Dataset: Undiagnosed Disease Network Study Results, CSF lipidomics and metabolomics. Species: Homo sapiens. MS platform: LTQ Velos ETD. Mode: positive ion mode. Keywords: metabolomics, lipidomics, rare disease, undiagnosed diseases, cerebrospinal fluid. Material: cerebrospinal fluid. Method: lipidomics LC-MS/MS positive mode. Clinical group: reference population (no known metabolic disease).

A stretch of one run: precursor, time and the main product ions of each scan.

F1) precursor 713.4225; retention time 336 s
VS 50-100%: 216.1234
S 20-50%: 298.2019 499.3027 713.4234
M 5-20%: 123.1171 242.1392
W 0-5%: 159.0656 166.1593

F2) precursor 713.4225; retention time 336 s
VS 50-100%: 216.1180 298.1744 499.2970
S 20-50%: 581.3831
M 5-20%: 416.2066 538.3213
W 0-5%: 159.0196

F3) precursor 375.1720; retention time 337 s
VS 50-100%: 319.1101 375.1733
S 20-50%: 263.0475

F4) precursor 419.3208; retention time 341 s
VS 50-100%: 191.0899 192.0959 209.1225
S 20-50%: 162.1108 163.1170
M 5-20%: 190.0837 373.3159
W 0-5%: 133.0843 208.1164

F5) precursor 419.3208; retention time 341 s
VS 50-100%: 209.1087
S 20-50%: 401.3267
M 5-20%: 163.1400 191.0853 192.1268 208.2466 372.3477 373.3259 400.3444

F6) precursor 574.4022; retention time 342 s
VS 50-100%: 556.4904 557.4335
S 20-50%: 487.5374 488.2869 497.1373 514.1359 524.7255 537.2972 538.4852 539.3193 555.6069 565.5355
M 5-20%: 399.1573 411.8197 425.3286 500.1548 502.7191 515.4731

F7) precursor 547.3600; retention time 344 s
VS 50-100%: 538.1743
S 20-50%: 538.8255
M 5-20%: 475.0969

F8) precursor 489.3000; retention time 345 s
VS 50-100%: 376.1757 377.1788
M 5-20%: 319.1082 320.1133 321.1151 375.1677 433.2420

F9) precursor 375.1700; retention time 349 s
VS 50-100%: 319.1099 375.1728
S 20-50%: 263.0473

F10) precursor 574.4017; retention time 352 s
VS 50-100%: 539.2528 555.9797 556.8154 557.4918
S 20-50%: 452.4800 461.3866 488.1455 497.4745 514.3759 515.4800 519.2106 565.8796
M 5-20%: 453.3332 489.4206 516.3077 517.3051 538.4656 545.7673

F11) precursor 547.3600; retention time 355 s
VS 50-100%: 538.1899
S 20-50%: 538.8466
M 5-20%: 474.9716 487.2514 529.3254 530.4398

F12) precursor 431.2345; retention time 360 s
VS 50-100%: 319.1097 375.1726
M 5-20%: 263.0470
